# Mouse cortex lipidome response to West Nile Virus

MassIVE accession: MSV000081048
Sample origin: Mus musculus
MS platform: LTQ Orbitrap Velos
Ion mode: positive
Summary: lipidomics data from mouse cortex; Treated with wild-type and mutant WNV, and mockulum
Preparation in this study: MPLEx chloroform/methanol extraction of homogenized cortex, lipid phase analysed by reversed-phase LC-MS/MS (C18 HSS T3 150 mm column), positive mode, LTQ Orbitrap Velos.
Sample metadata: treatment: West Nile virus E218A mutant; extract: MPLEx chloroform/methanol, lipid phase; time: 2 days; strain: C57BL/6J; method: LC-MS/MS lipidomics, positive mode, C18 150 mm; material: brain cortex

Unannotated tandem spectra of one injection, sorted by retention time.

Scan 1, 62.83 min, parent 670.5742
dominant, > 30 % | 652.637
intermediate, 10–30 % | 653.797
minor, ≤ 10 % | 651.505, 634.847, 625.629, 607.706, 594.667, 523.557, 456.698, 385.344, 349.289, 306.368, 295.249, 268.286

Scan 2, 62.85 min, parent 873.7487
dominant, > 30 % | 185.077, 184.073
intermediate, 10–30 % | 186.078
minor, ≤ 10 % | 869.282, 860.349, 684.198, 631.461, 490.216, 460.823, 206.793, 195.990, 187.081, 125.000, 95.086

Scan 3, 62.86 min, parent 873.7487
dominant, > 30 % | 857.805, 844.711, 815.797, 787.503, 694.590, 689.804, 682.481, 646.713, 607.542, 590.448, 538.913, 508.418, 467.496, 451.299

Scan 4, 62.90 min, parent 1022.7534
dominant, > 30 % | 1005.063, 1004.082, 736.647, 396.301, 372.266
intermediate, 10–30 % | 988.113, 962.681, 881.707, 718.538, 715.573, 653.390, 651.704, 526.289, 412.328

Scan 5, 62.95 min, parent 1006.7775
dominant, > 30 % | 988.787, 988.094, 872.706, 823.705, 724.558, 723.614, 698.589, 697.723, 429.284, 428.346, 403.374, 400.318, 371.863, 370.083

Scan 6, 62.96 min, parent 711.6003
dominant, > 30 % | 693.664, 653.467, 634.510, 613.672, 530.703
intermediate, 10–30 % | 666.490, 651.548, 591.693, 561.706, 547.055, 531.473, 509.534, 479.496, 264.254

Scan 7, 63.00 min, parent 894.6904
dominant, > 30 % | 876.194, 835.653, 834.676, 807.710, 590.683, 184.042
intermediate, 10–30 % | 876.948, 816.318, 792.520, 753.738, 710.871, 627.995, 581.624, 529.217

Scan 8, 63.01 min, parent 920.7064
dominant, > 30 % | 904.655, 903.996, 890.962, 888.278, 885.765, 860.705, 838.802, 653.479, 637.315, 526.349, 505.408, 317.212
intermediate, 10–30 % | 738.685, 215.795

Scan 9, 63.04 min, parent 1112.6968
dominant, > 30 % | 1067.700
intermediate, 10–30 % | 1094.970, 1094.292, 1068.668
minor, ≤ 10 % | 1095.881, 1052.778, 1041.845, 1014.732, 831.268, 774.632, 668.341, 506.275, 486.373, 390.019

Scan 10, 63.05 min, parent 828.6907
dominant, > 30 % | 687.629, 184.073
minor, ≤ 10 % | 645.483, 480.651, 480.230, 396.384, 338.704, 230.096, 209.179, 206.043, 168.124, 136.084, 125.843, 118.932

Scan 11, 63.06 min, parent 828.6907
dominant, > 30 % | 687.758
intermediate, 10–30 % | 769.495
minor, ≤ 10 % | 810.650, 696.734, 695.568, 688.866, 664.648, 645.625, 224.019, 184.076

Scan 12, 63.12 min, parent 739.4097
dominant, > 30 % | 722.499, 721.415, 715.488, 683.877, 501.596
intermediate, 10–30 % | 640.628, 558.663, 539.333, 455.270, 366.853, 295.227, 291.215, 286.253, 247.072

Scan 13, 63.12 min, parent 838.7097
dominant, > 30 % | 291.287, 290.285, 184.073
intermediate, 10–30 % | 655.622, 653.546, 292.290, 207.998, 146.981
minor, ≤ 10 % | 779.612, 658.645, 309.291, 264.269, 263.254, 95.085

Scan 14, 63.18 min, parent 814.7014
dominant, > 30 % | 184.073
intermediate, 10–30 % | 673.517, 207.998
minor, ≤ 10 % | 814.693, 651.534, 578.861, 569.703, 358.330, 340.087, 327.710, 264.269, 185.077, 164.008, 120.966

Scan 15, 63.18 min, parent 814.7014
dominant, > 30 % | 796.729
intermediate, 10–30 % | 771.526, 673.526, 629.651
minor, ≤ 10 % | 814.704, 797.699, 794.776, 727.478, 716.602, 652.773, 634.735, 633.690, 607.593, 184.079

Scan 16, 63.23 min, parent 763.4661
dominant, > 30 % | 623.611, 408.337, 390.476, 184.051
intermediate, 10–30 % | 747.569, 746.920, 728.740, 507.256, 407.312, 389.480, 323.005, 322.095, 185.068
minor, ≤ 10 % | 264.297

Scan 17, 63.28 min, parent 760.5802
dominant, > 30 % | 183.963
minor, ≤ 10 % | 742.084, 619.707, 505.195, 504.536, 496.385, 282.064, 281.043

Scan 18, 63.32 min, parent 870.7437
dominant, > 30 % | 812.712, 794.701, 184.039
intermediate, 10–30 % | 650.672, 632.772
minor, ≤ 10 % | 795.501

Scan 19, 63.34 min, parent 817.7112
dominant, > 30 % | 183.967
intermediate, 10–30 % | 799.816
minor, ≤ 10 % | 719.618

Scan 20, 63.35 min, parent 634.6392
dominant, > 30 % | 616.615, 265.248
intermediate, 10–30 % | 604.556, 266.231, 264.237
minor, ≤ 10 % | 617.437, 368.369, 284.242, 283.234, 282.285

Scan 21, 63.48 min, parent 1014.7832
dominant, > 30 % | 996.028, 958.807, 387.331, 386.166
intermediate, 10–30 % | 997.428, 759.382, 733.571, 732.318, 653.521, 652.527, 635.624, 404.234, 310.287, 282.253

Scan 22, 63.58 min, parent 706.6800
dominant, > 30 % | 184.073
intermediate, 10–30 % | 264.269
minor, ≤ 10 % | 580.364, 535.890, 491.914, 454.223, 411.005, 282.952, 171.133, 111.113, 105.983, 103.100, 95.085, 90.939

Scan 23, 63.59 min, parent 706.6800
dominant, > 30 % | 688.702, 581.236, 580.338
intermediate, 10–30 % | 689.824, 647.761, 634.637, 612.776, 587.691, 579.415, 523.386, 510.412, 425.379, 279.251, 184.922

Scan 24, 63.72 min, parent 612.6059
dominant, > 30 % | 612.615, 264.210
minor, ≤ 10 % | 366.378

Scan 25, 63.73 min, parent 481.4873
dominant, > 30 % | 427.432, 426.425
intermediate, 10–30 % | 481.494, 425.412, 407.434, 406.416
minor, ≤ 10 % | 408.483, 405.425, 389.460, 388.405

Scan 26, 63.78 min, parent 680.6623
dominant, > 30 % | 663.635, 662.614, 622.649
intermediate, 10–30 % | 624.488, 607.815, 424.376, 314.370
minor, ≤ 10 % | 575.563, 423.356, 398.422, 396.307, 368.381, 341.336, 313.246

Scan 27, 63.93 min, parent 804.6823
dominant, > 30 % | 184.008
intermediate, 10–30 % | 787.289, 786.427, 706.551, 520.274
minor, ≤ 10 % | 768.922, 644.862, 622.538, 592.316, 539.173, 518.502, 352.342, 278.979, 264.255

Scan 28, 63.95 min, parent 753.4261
dominant, > 30 % | 736.579, 694.559, 393.403, 392.261, 379.363
intermediate, 10–30 % | 735.536, 695.479, 655.598, 365.308, 364.269, 339.975
minor, ≤ 10 % | 711.667, 480.497, 380.421

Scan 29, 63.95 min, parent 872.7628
dominant, > 30 % | 184.073
intermediate, 10–30 % | 634.649, 185.077
minor, ≤ 10 % | 652.658, 368.389, 302.304, 284.294, 274.969, 186.078, 125.000

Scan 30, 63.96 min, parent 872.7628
dominant, > 30 % | 854.784, 598.527
intermediate, 10–30 % | 855.400, 829.737, 687.649, 275.047
minor, ≤ 10 % | 856.325, 853.385, 748.538, 633.661, 570.355, 504.315, 311.309, 276.137

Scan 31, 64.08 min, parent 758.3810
dominant, > 30 % | 758.383
intermediate, 10–30 % | 367.321, 184.073
minor, ≤ 10 % | 753.411, 634.608, 574.484, 509.816, 395.352, 392.292, 390.282, 369.336, 339.290, 293.283, 146.982

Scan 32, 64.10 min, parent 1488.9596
dominant, > 30 % | 1471.020, 1470.057, 1429.075, 1233.726, 893.518, 875.532, 862.727
intermediate, 10–30 % | 1457.005, 1366.137, 1365.180, 912.751, 809.610, 737.671, 598.465

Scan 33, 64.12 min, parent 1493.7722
dominant, > 30 % | 274.969
intermediate, 10–30 % | 623.502, 597.487, 311.257, 256.958
minor, ≤ 10 % | 337.273, 203.179, 184.073, 176.992, 133.101, 121.101, 119.085, 95.086, 91.054

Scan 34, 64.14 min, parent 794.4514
dominant, > 30 % | 264.268
intermediate, 10–30 % | 252.268, 184.073
minor, ≤ 10 % | 653.550, 616.631, 455.178, 292.305, 284.848, 282.280, 262.033, 257.868, 245.865, 125.028

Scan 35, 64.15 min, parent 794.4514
dominant, > 30 % | 632.594, 614.732, 264.278
intermediate, 10–30 % | 653.815
minor, ≤ 10 % | 776.550, 767.084, 697.464, 652.012, 627.597, 613.592, 602.765, 340.161, 335.919, 198.934

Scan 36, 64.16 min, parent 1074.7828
dominant, > 30 % | 764.603, 746.630, 550.410, 424.225
intermediate, 10–30 % | 1056.693, 568.393
minor, ≤ 10 % | 970.078, 891.749, 790.545, 724.704, 498.401, 448.376, 447.302, 440.311

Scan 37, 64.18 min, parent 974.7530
dominant, > 30 % | 956.649, 873.821, 736.571, 708.126
intermediate, 10–30 % | 958.039, 850.598, 845.600, 761.823, 718.671, 615.598, 602.477, 535.458, 356.241, 331.114

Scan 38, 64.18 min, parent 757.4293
dominant, > 30 % | 740.518, 739.556, 698.504, 697.477, 423.520
intermediate, 10–30 % | 711.761, 699.794, 696.533, 463.337, 382.465, 380.423, 367.367, 193.231
minor, ≤ 10 % | 614.831

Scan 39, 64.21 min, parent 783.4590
dominant, > 30 % | 765.854, 740.549, 724.530, 620.897, 603.610, 497.556, 184.034
intermediate, 10–30 % | 738.476, 700.620, 621.766, 605.944, 602.696, 471.530, 445.257

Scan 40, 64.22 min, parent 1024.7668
dominant, > 30 % | 1016.179, 1007.449, 1005.999, 996.096, 992.707, 964.816, 816.891, 758.788, 720.809, 713.692, 703.488
intermediate, 10–30 % | 900.982, 678.604, 639.775

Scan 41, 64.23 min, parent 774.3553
dominant, > 30 % | 756.643, 743.959, 713.675, 700.457, 655.362, 633.475, 521.372, 508.530, 309.198, 184.044, 174.095
intermediate, 10–30 % | 550.214, 532.458, 211.118

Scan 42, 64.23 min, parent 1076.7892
dominant, > 30 % | 184.073
intermediate, 10–30 % | 185.077, 125.000
minor, ≤ 10 % | 186.077, 98.984

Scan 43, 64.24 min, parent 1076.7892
dominant, > 30 % | 1076.799
intermediate, 10–30 % | 765.499, 426.343
minor, ≤ 10 % | 1059.319, 893.698, 766.757, 751.551, 748.620, 747.536, 725.477, 599.628, 551.766, 470.313, 442.362

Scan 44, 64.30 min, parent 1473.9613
dominant, > 30 % | 1455.991, 1455.159, 898.535, 897.608, 874.460, 872.419, 849.607
intermediate, 10–30 % | 900.501, 899.422, 876.676, 875.474, 851.748, 847.452, 598.503

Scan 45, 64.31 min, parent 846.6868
dominant, > 30 % | 846.693, 183.975
minor, ≤ 10 % | 829.511, 828.657, 804.810, 705.600, 684.847, 661.668, 623.535, 608.690, 592.348, 590.631, 562.539, 252.060

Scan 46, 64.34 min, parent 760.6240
dominant, > 30 % | 392.282
intermediate, 10–30 % | 742.634, 369.367, 184.016
minor, ≤ 10 % | 448.339, 397.342, 392.906, 364.286

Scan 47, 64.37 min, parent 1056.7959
dominant, > 30 % | 747.591, 651.702
intermediate, 10–30 % | 1039.103, 744.548, 713.734, 689.046, 668.210, 649.550, 458.265, 454.211, 441.360, 434.358, 430.430, 310.380

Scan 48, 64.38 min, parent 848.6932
dominant, > 30 % | 848.695, 184.073
intermediate, 10–30 % | 185.077
minor, ≤ 10 % | 186.078, 125.000

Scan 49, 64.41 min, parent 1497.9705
dominant, > 30 % | 900.595, 899.491, 898.500, 897.417, 874.488, 873.391, 872.213
intermediate, 10–30 % | 1480.049, 901.525, 875.555, 624.622, 623.577, 599.587, 598.608

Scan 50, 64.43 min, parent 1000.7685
dominant, > 30 % | 985.258, 982.847, 729.704, 627.552, 616.653
intermediate, 10–30 % | 983.479, 946.996, 945.664, 941.901, 910.916, 767.487, 764.663, 561.615, 374.183

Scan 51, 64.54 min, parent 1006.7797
dominant, > 30 % | 627.551
intermediate, 10–30 % | 599.464
minor, ≤ 10 % | 977.036, 971.054, 908.560, 865.954, 809.863, 755.356, 628.549, 600.099, 380.316, 341.339, 282.252, 276.202

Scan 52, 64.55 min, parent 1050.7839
dominant, > 30 % | 1032.868, 766.528, 764.715, 424.317, 400.287
intermediate, 10–30 % | 1015.204, 991.908, 867.881, 746.647, 740.543, 526.363, 444.380, 398.287, 300.327

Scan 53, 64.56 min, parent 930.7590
dominant, > 30 % | 915.560, 912.801
intermediate, 10–30 % | 688.658, 666.497, 639.734, 565.339, 551.624, 547.691, 541.812, 437.477, 395.326, 332.120, 286.057, 269.086

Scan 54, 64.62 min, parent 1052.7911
dominant, > 30 % | 1035.832, 1034.634, 766.603, 445.296, 418.318, 417.281, 398.140
intermediate, 10–30 % | 869.655, 765.668, 764.738, 747.866, 742.038, 446.274, 430.343

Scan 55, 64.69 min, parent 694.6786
dominant, > 30 % | 677.727, 676.661, 636.662
intermediate, 10–30 % | 621.675, 618.641, 449.356, 438.442
minor, ≤ 10 % | 678.589, 597.617, 522.418, 385.410, 297.301, 199.144, 173.125

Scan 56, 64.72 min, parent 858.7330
dominant, > 30 % | 771.726, 673.581
intermediate, 10–30 % | 841.018, 760.653, 651.622, 207.977, 184.057
minor, ≤ 10 % | 815.705, 799.665, 743.025, 713.564, 674.874, 559.615, 390.348

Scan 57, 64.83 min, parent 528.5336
dominant, > 30 % | 519.763, 511.458, 510.517
intermediate, 10–30 % | 501.926, 495.585, 493.400, 492.293, 486.186, 445.484, 384.443, 281.154, 209.262, 201.047, 161.129

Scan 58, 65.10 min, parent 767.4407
dominant, > 30 % | 750.558, 393.378, 375.396
intermediate, 10–30 % | 749.706, 669.560, 626.672, 587.745, 339.967
minor, ≤ 10 % | 732.735, 724.625, 625.765, 291.277, 265.194, 264.150

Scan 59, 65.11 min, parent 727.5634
dominant, > 30 % | 709.473, 196.989
intermediate, 10–30 % | 696.610, 695.618, 629.638, 603.442, 531.553, 509.370, 475.561
minor, ≤ 10 % | 710.348, 645.583, 546.884, 543.447, 237.136

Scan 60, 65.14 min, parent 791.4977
dominant, > 30 % | 435.491, 417.482
intermediate, 10–30 % | 774.563, 748.659, 650.582, 606.616, 322.024
minor, ≤ 10 % | 773.723, 605.654, 525.115, 471.804, 357.055, 186.090, 184.054

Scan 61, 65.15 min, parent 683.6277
dominant, > 30 % | 666.601, 665.703, 429.015
intermediate, 10–30 % | 578.519, 384.291, 383.389, 354.986, 340.955, 311.217, 293.220
minor, ≤ 10 % | 410.335, 387.191, 385.456, 269.242

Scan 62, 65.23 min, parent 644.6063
dominant, > 30 % | 626.640, 265.226, 264.299, 262.281
intermediate, 10–30 % | 627.675, 614.669, 266.318
minor, ≤ 10 % | 609.652, 408.387, 398.378, 396.399, 382.400, 343.341, 290.332

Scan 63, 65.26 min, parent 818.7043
dominant, > 30 % | 818.695
intermediate, 10–30 % | 184.104
minor, ≤ 10 % | 801.772, 800.804, 784.355, 774.003, 726.871, 633.718, 627.526, 606.520, 566.403, 535.345, 510.159, 311.321

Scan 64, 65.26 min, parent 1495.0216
dominant, > 30 % | 899.633, 897.484, 871.507
intermediate, 10–30 % | 921.565, 898.530, 895.711, 894.532, 893.390, 875.464, 872.610, 854.607, 625.601, 623.666, 597.619

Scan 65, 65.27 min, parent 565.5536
dominant, > 30 % | 327.320, 323.372, 281.316, 225.241, 169.197
intermediate, 10–30 % | 548.725, 509.239, 475.367, 379.348, 341.319, 291.150, 278.979, 212.225, 151.043

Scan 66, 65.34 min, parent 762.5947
dominant, > 30 % | 183.970
intermediate, 10–30 % | 762.604, 185.013
minor, ≤ 10 % | 744.794, 744.094, 524.421, 186.074

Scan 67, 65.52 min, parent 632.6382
dominant, > 30 % | 614.660, 264.280
intermediate, 10–30 % | 602.694
minor, ≤ 10 % | 615.397, 368.427, 292.310, 282.292, 252.294

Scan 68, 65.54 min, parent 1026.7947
dominant, > 30 % | 1008.861, 971.489
intermediate, 10–30 % | 915.413, 773.717, 772.354
minor, ≤ 10 % | 1022.161, 1011.030, 964.142, 885.727, 788.504, 759.447, 611.773, 422.268, 376.296

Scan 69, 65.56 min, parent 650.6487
dominant, > 30 % | 594.417, 444.313, 443.300, 442.335, 364.312, 363.343
intermediate, 10–30 % | 632.691, 593.497, 441.371, 340.265, 339.201
minor, ≤ 10 % | 386.278, 348.265, 265.311

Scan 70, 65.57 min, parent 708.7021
dominant, > 30 % | 663.515
intermediate, 10–30 % | 703.133, 693.361, 691.495, 690.653, 650.595, 645.787, 582.430, 452.880, 423.431, 397.417, 292.242, 184.105
minor, ≤ 10 % | 633.974

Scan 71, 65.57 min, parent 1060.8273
dominant, > 30 % | 310.310, 184.073
intermediate, 10–30 % | 1060.812, 653.542, 652.531, 432.306, 311.312
minor, ≤ 10 % | 984.290, 534.299, 431.304, 426.278, 264.268, 224.970, 169.159

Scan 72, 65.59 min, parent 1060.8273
dominant, > 30 % | 1040.246, 1019.087, 848.494, 806.565, 653.838, 652.773
intermediate, 10–30 % | 1032.906, 471.691, 310.182

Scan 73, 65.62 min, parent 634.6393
dominant, > 30 % | 266.275, 265.272, 264.268
intermediate, 10–30 % | 283.282, 282.279, 268.300, 253.272, 252.268
minor, ≤ 10 % | 634.646, 616.635, 369.392, 284.285, 254.275, 95.085

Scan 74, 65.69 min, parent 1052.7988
dominant, > 30 % | 766.621, 526.439
intermediate, 10–30 % | 1034.703, 870.174, 748.828, 527.169, 402.268
minor, ≤ 10 % | 757.709, 499.721, 448.259, 430.443, 429.429, 426.267, 307.308

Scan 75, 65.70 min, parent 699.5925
dominant, > 30 % | 681.604, 429.317, 357.294
intermediate, 10–30 % | 375.262
minor, ≤ 10 % | 447.382, 385.397, 269.270

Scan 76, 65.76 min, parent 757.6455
dominant, > 30 % | 740.708, 699.630, 183.988
intermediate, 10–30 % | 739.787, 698.623, 505.319, 280.961
minor, ≤ 10 % | 738.871, 727.818, 680.666, 679.779, 502.926, 429.063, 333.409

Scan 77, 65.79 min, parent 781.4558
dominant, > 30 % | 764.098, 738.460, 722.598, 497.190, 389.428
intermediate, 10–30 % | 765.895, 765.116, 748.224, 693.538, 601.639, 339.966, 319.298, 291.118, 253.314

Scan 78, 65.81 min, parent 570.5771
dominant, > 30 % | 561.762, 553.685, 552.355, 538.395, 534.785, 516.409, 498.602, 444.494, 442.530, 395.487, 374.408, 232.257, 223.098, 215.180

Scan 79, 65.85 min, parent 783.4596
dominant, > 30 % | 766.380, 409.448, 408.459, 407.365, 391.446, 389.471
intermediate, 10–30 % | 724.573, 342.048, 339.934, 184.123
minor, ≤ 10 % | 764.980, 723.723, 603.637, 341.055

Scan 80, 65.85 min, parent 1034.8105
dominant, > 30 % | 627.537
intermediate, 10–30 % | 628.351
minor, ≤ 10 % | 1017.586, 1016.843, 827.146, 777.516, 753.505, 629.167, 451.350, 431.470, 430.322, 429.291, 388.109, 383.323

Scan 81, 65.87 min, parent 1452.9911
dominant, > 30 % | 1434.330, 877.840, 876.599, 852.630, 851.472, 850.593, 817.393, 603.463
intermediate, 10–30 % | 1330.004, 875.559, 849.826, 815.125, 799.572, 573.476

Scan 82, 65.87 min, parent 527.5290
dominant, > 30 % | 509.487
intermediate, 10–30 % | 455.797, 301.287
minor, ≤ 10 % | 507.728, 454.663, 415.451, 386.298, 319.218, 271.215, 247.253, 239.081, 234.294, 141.033

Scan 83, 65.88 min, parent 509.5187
dominant, > 30 % | 455.470
intermediate, 10–30 % | 454.541, 435.427
minor, ≤ 10 % | 437.449, 434.477, 417.421

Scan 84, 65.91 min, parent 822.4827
dominant, > 30 % | 805.231, 804.047, 790.585, 775.417, 681.388, 660.801, 538.644, 471.966

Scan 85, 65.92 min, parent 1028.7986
dominant, > 30 % | 1010.006, 972.671, 968.758, 764.535, 504.316, 401.370
intermediate, 10–30 % | 1010.932, 971.734, 970.036, 844.852, 746.619, 644.723, 629.480, 614.564

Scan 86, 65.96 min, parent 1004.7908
dominant, > 30 % | 986.739, 968.282, 907.343, 779.836, 537.354, 508.608, 451.528
intermediate, 10–30 % | 820.850, 639.436, 602.636

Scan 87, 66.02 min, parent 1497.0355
dominant, > 30 % | 922.536, 921.443, 900.477, 899.675, 874.509, 873.442, 872.508, 871.445, 854.472, 853.385, 849.562
intermediate, 10–30 % | 923.516, 904.601, 893.637

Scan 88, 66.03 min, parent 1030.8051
dominant, > 30 % | 1013.053, 1012.434, 976.008, 974.693, 733.413, 405.476
intermediate, 10–30 % | 1022.412, 892.976, 880.677, 766.521, 765.489, 684.302, 443.249, 325.184

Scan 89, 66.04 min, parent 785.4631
dominant, > 30 % | 767.933, 726.613, 409.487
intermediate, 10–30 % | 768.573, 749.918, 742.303, 727.592, 725.852, 602.611, 479.500, 411.256, 407.712, 389.371, 342.234

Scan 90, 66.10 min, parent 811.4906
dominant, > 30 % | 649.758, 631.729
intermediate, 10–30 % | 633.753, 630.682, 184.074
minor, ≤ 10 % | 794.003, 768.712, 752.611, 648.693, 632.991, 619.736, 617.681, 265.250, 264.294

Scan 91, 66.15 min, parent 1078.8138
dominant, > 30 % | 1075.468, 1074.732, 1032.914, 810.445, 566.690
